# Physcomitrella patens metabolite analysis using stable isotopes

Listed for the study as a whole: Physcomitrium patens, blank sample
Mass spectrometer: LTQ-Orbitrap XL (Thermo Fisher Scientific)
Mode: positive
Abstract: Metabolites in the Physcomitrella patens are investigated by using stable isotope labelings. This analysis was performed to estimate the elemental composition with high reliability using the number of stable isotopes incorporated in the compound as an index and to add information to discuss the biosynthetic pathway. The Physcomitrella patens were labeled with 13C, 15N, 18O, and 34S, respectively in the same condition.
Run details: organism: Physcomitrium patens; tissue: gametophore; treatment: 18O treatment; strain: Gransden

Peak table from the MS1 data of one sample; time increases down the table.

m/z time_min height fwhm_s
680.525 49.62 1.7e4 30
497.311 49.62 1.6e4 33
782.578 49.81 1.2e5 44
429.373 49.81 1.1e5 61
789.492 49.81 1.0e5 44
1001.561 49.81 7.1e4 33
630.510 49.81 2.1e4 46
601.426 49.81 2.1e4 30
520.270 49.86 1.1e5 14
506.254 49.86 1.1e5 14
489.228 49.86 8.0e4 14
571.472 49.86 5.2e4 52
534.285 49.86 3.6e4 14
309.243 49.86 2.7e4 60
835.605 49.86 2.6e4 44
1045.811 49.86 1.5e4 49
337.274 49.90 5.5e4 52
576.296 49.90 1.4e4 14
733.525 49.95 5.0e4 52
821.589 50.04 1.6e4 47
715.442 50.08 9.0e4 16
553.389 50.08 6.1e4 16
773.518 50.18 7.8e4 47
700.464 50.18 4.1e4 25
776.233 50.18 3.8e4 66
502.411 50.18 1.6e4 30
463.131 50.27 5.7e4 19
796.594 50.27 4.3e4 61
223.064 50.27 1.4e4 22
480.158 50.31 2.0e4 19
816.547 50.31 1.8e4 22
445.120 50.31 1.8e4 25
985.586 50.41 4.9e4 86
726.479 50.46 1.0e5 11
691.442 50.46 4.5e4 14
529.389 50.46 4.0e4 14
512.416 50.46 1.8e4 14
653.297 50.50 3.3e4 20
784.544 50.50 2.0e4 28
336.262 50.50 1.8e4 28
733.443 50.50 1.6e4 25
1100.713 50.50 1.6e4 25
731.437 50.65 1.1e5 23
569.384 50.65 3.3e4 20
762.479 50.65 2.3e4 23
468.390 50.65 2.0e4 14
746.563 50.65 1.4e4 46
951.545 50.69 5.3e4 31
753.419 50.69 1.4e4 34
913.589 50.74 8.8e4 28
752.539 50.74 8.1e4 34
997.658 50.74 2.3e4 25
713.426 50.74 1.5e4 31
935.571 50.79 5.5e4 37
944.631 50.79 2.3e4 31
680.488 50.79 1.6e4 82
1000.657 50.79 1.4e4 17
424.363 50.83 1.9e4 20
700.464 50.98 2.0e4 15
380.337 50.98 1.9e4 17
862.516 51.03 1.4e4 34
344.316 51.07 2.6e4 20
658.525 51.07 1.6e4 29
527.373 51.07 1.4e4 14
707.437 51.12 9.6e4 14
729.419 51.12 2.1e4 14
738.479 51.12 2.0e4 26
545.384 51.12 1.7e4 17
742.547 51.17 4.8e4 32
959.651 51.17 3.6e4 49
643.588 51.17 3.0e4 80
666.604 51.17 2.7e4 90
644.405 51.17 1.8e4 82
627.378 51.17 1.7e4 104
889.233 51.17 1.5e4 43
904.600 51.31 7.1e4 26
770.579 51.31 3.0e4 37
816.547 51.31 2.7e4 20
391.285 51.36 8.8e4 26
927.269 51.36 7.3e4 46
336.326 51.36 5.0e4 23
554.176 51.36 4.6e4 160
702.537 51.36 3.4e4 26
702.507 51.36 2.3e4 58
796.521 51.41 2.5e4 17
903.821 51.45 5.9e4 80
750.479 51.45 2.7e4 20
844.594 51.45 2.3e4 49
790.547 51.50 4.6e4 26
860.589 51.50 2.1e4 26
876.802 51.50 2.1e4 57
1006.647 51.55 8.8e4 20
938.286 51.55 6.2e4 52
658.511 51.55 6.0e4 17
610.185 51.55 4.1e4 63
688.573 51.55 3.7e4 104
928.267 51.55 2.9e4 43
968.631 51.55 2.6e4 20
718.424 51.55 1.7e4 90
628.500 51.55 1.6e4 75
672.526 51.55 1.5e4 29
663.465 51.55 1.4e4 23
728.522 51.55 1.4e4 63
902.818 51.60 1.0e5 80
526.432 51.64 5.0e4 53
984.663 51.64 2.1e4 56
280.264 51.64 2.1e4 17
614.484 51.69 4.6e4 46
531.387 51.69 1.6e4 26
619.440 51.69 1.5e4 23
597.488 51.89 1.7e4 26
777.552 51.93 8.8e4 23
939.605 51.93 3.7e4 26
780.526 51.93 1.5e4 17
1023.674 51.93 1.4e4 23
570.458 51.98 6.5e4 17
961.587 51.98 4.6e4 29
438.379 51.98 4.4e4 47
977.561 51.98 4.2e4 23
584.474 51.98 3.1e4 11
628.195 51.98 3.0e4 117
642.531 51.98 2.7e4 33
540.448 51.98 2.5e4 61
970.647 51.98 2.2e4 26
759.541 51.98 2.1e4 26
940.480 51.98 1.7e4 83
1026.673 51.98 1.5e4 26
605.276 51.98 1.4e4 20
415.043 51.98 1.4e4 17
336.326 52.03 6.1e4 17
1220.346 52.26 8.7e4 75
1072.308 52.26 8.5e4 96
850.251 52.26 6.2e4 54
482.405 52.26 5.6e4 23
866.461 52.26 3.3e4 102
496.421 52.26 3.0e4 20
776.495 52.26 2.2e4 18
394.353 52.26 2.1e4 54
1121.641 52.26 2.1e4 25
906.314 52.26 1.7e4 107
736.463 52.26 1.7e4 15
907.315 52.26 1.7e4 18
350.327 52.26 1.7e4 18
611.467 52.26 1.6e4 18
696.432 52.26 1.5e4 18
1294.365 52.26 1.4e4 40
1146.327 52.26 1.4e4 40
629.195 52.26 1.4e4 81
1105.667 52.26 1.4e4 27
686.541 52.26 1.4e4 44
849.548 52.30 4.9e4 37
702.214 52.38 1.3e5 23
716.229 52.38 2.3e4 25
630.276 52.38 2.0e4 34
606.284 52.42 2.9e4 27
1269.738 52.42 2.2e4 34
607.307 52.46 8.7e4 27
607.273 52.46 6.1e4 34
809.555 52.46 3.0e4 42
607.247 52.46 2.7e4 22
865.522 52.50 1.1e5 31
645.247 52.50 5.1e4 26
639.281 52.50 3.2e4 22
673.286 52.50 2.3e4 26
608.268 52.50 1.7e4 24
452.394 52.50 1.5e4 45
827.566 52.54 1.1e5 44
655.276 52.54 1.0e5 19
361.273 52.54 7.6e4 42
858.608 52.54 7.4e4 36
629.273 52.54 5.7e4 34
914.634 52.54 4.7e4 29
607.316 52.54 4.1e4 29
607.339 52.54 2.9e4 17
911.635 52.54 2.9e4 31
1433.850 52.54 2.7e4 19
928.650 52.54 2.6e4 29
1270.741 52.54 2.1e4 27
607.239 52.54 2.0e4 29
1121.840 52.54 1.8e4 29
701.281 52.54 1.7e4 26
623.286 52.54 1.4e4 32
607.327 52.58 2.3e4 24
607.256 52.58 2.2e4 29
864.266 52.58 1.9e4 79
607.231 52.58 1.6e4 17
897.619 52.58 1.5e4 31
607.348 52.58 1.4e4 22
607.267 52.62 5.8e4 24
608.278 52.62 2.1e4 12
989.618 52.79 2.8e4 21
562.316 52.83 1.4e4 13
1076.687 52.87 3.7e4 26
1090.702 52.87 2.5e4 23
1020.661 52.92 4.0e4 26
1027.574 52.92 3.7e4 26
740.530 52.96 1.9e4 36
1011.601 53.05 6.5e4 35
352.321 53.10 2.7e4 20
554.176 53.24 7.4e4 14
902.817 53.24 7.4e4 53
1234.360 53.24 6.4e4 73
1086.322 53.24 5.6e4 84
371.101 53.24 4.1e4 20
702.588 53.24 2.1e4 73
672.525 53.24 1.9e4 23
876.801 53.24 1.8e4 50
880.476 53.24 1.7e4 73
568.191 53.24 1.6e4 17
987.601 53.39 3.4e4 27
641.513 53.39 1.5e4 24
982.646 53.44 1.4e5 27
956.630 53.49 5.3e4 33
700.463 53.49 2.9e4 15
628.499 53.49 1.6e4 62
518.339 53.54 9.8e4 51
504.324 53.54 2.9e4 39
584.473 53.54 1.9e4 50
574.365 53.54 1.7e4 45
637.302 53.54 1.6e4 21
816.562 53.75 1.4e5 45
821.517 53.75 2.8e4 39
588.381 53.75 2.3e4 45
540.447 53.75 2.1e4 41
830.577 53.75 1.9e4 42
771.501 53.94 1.4e5 29
532.355 53.94 4.9e4 45
794.577 53.94 4.2e4 26
694.495 53.94 3.1e4 79
819.572 53.94 2.9e4 23
496.420 53.94 2.8e4 29
1026.319 53.94 2.3e4 81
1105.667 53.94 1.8e4 14
587.361 53.94 1.6e4 42
787.475 54.14 1.3e5 26
452.394 54.14 2.1e4 20
1093.581 54.14 1.9e4 14
599.409 54.14 1.9e4 26
601.413 54.14 1.7e4 23
569.456 54.14 1.5e4 23
836.588 54.18 1.2e5 23
850.603 54.18 6.9e4 23
749.520 54.18 6.1e4 23
833.588 54.18 4.5e4 23
1017.299 54.18 1.6e4 81
731.509 54.18 1.5e4 23
587.477 54.32 1.2e5 15
584.483 54.32 1.6e4 21
987.617 54.42 5.9e4 40
540.456 54.42 3.0e4 21
599.419 54.42 1.8e4 18
603.427 54.42 1.4e4 18
1003.591 54.47 5.8e4 24
337.279 54.47 3.7e4 37
641.524 54.52 8.2e4 31
803.579 54.52 5.0e4 28
1052.704 54.58 7.1e4 31
996.677 54.58 5.8e4 34
1066.720 54.58 4.8e4 31
965.635 54.58 2.3e4 28
1049.704 54.58 1.9e4 31
496.429 54.63 1.9e4 37
926.598 54.68 2.9e4 19
1018.719 54.73 2.8e4 40
755.579 54.73 2.5e4 43
917.634 54.73 1.4e4 40
1004.704 54.78 3.9e4 46
593.523 54.78 3.0e4 43
948.677 54.84 4.5e4 37
955.590 54.84 2.9e4 46
939.616 54.94 5.3e4 34
792.574 55.04 8.9e4 21
613.492 55.04 1.5e4 18
806.590 55.09 2.4e4 21
1017.315 55.09 2.1e4 67
797.530 55.09 1.4e4 18
653.307 55.24 1.7e4 21
960.676 55.24 1.5e4 30
834.621 55.29 1.0e5 27
825.561 55.29 8.6e4 34
841.535 55.29 5.1e4 27
1026.335 55.29 2.6e4 70
1019.233 55.29 1.5e4 67
282.283 55.34 5.8e4 18
890.648 55.34 3.8e4 33
904.664 55.34 2.2e4 33
912.631 55.60 3.3e4 24
613.491 55.60 1.5e4 24
926.647 55.65 2.0e4 24
792.572 55.70 1.1e5 31
856.604 55.70 7.7e4 24
663.507 55.70 3.7e4 24
863.518 55.70 3.2e4 27
806.588 55.70 2.1e4 28
797.528 55.70 1.7e4 31
847.544 55.75 6.7e4 24
1221.363 55.75 2.9e4 137
518.411 55.96 1.8e4 19
593.282 56.06 3.2e4 18
1008.673 56.11 1.3e5 28
1072.321 56.11 4.4e4 119
1234.376 56.11 3.9e4 124
1013.628 56.11 3.4e4 31
1220.362 56.11 2.8e4 131
938.296 56.11 1.9e4 100
1022.689 56.11 1.6e4 31
946.656 56.11 1.6e4 28
688.580 56.11 1.4e4 55
902.827 56.16 7.1e4 46
937.596 56.16 4.3e4 24
906.624 56.16 1.9e4 24
702.222 56.16 1.5e4 125
628.201 56.31 7.3e4 24
642.217 56.31 3.6e4 24
796.601 56.47 2.2e4 34
806.585 56.52 9.6e4 24
813.499 56.52 3.5e4 24
862.612 56.52 2.3e4 21
613.488 56.52 2.1e4 24
876.627 56.52 2.0e4 18
1086.334 56.67 9.1e4 72
694.503 56.67 4.1e4 78
702.595 56.67 2.4e4 70
1105.678 56.67 2.0e4 55
1309.394 56.67 1.9e4 72
864.275 56.67 1.9e4 60
954.505 56.67 1.6e4 70
880.487 56.67 1.5e4 121
1308.393 56.67 1.5e4 73
960.660 56.72 3.7e4 19
978.623 56.72 3.5e4 17
983.579 56.72 2.0e4 12
979.584 56.77 2.8e4 12
557.099 56.77 2.5e4 17
482.302 56.82 8.3e4 10
916.840 56.82 3.3e4 10
732.446 56.82 2.3e4 71
716.235 56.82 2.3e4 14
503.111 56.82 1.5e4 10
354.339 56.82 1.4e4 15
779.573 56.85 1.3e5 12
111.523 56.85 1.3e5 6
100.511 56.85 1.1e5 6
181.990 56.85 1.1e5 6
271.919 56.85 1.0e5 6
213.020 56.85 9.6e4 6
102.536 56.85 9.2e4 6
478.291 56.85 8.2e4 6
113.018 56.85 7.5e4 6
436.239 56.85 5.5e4 6
143.960 56.85 4.8e4 6
139.019 56.85 4.3e4 6
109.522 56.85 3.5e4 6
591.503 56.85 2.8e4 18
355.212 56.85 2.6e4 6
337.276 56.85 2.4e4 12
197.798 56.85 2.1e4 9
550.185 56.85 2.0e4 9
312.945 56.85 2.0e4 6
578.670 56.85 1.8e4 9
709.417 56.85 1.7e4 6
368.220 56.85 1.7e4 6
188.626 56.85 1.5e4 15
233.968 56.85 1.5e4 6
110.021 56.89 1.4e5 6
102.092 56.89 1.2e5 6
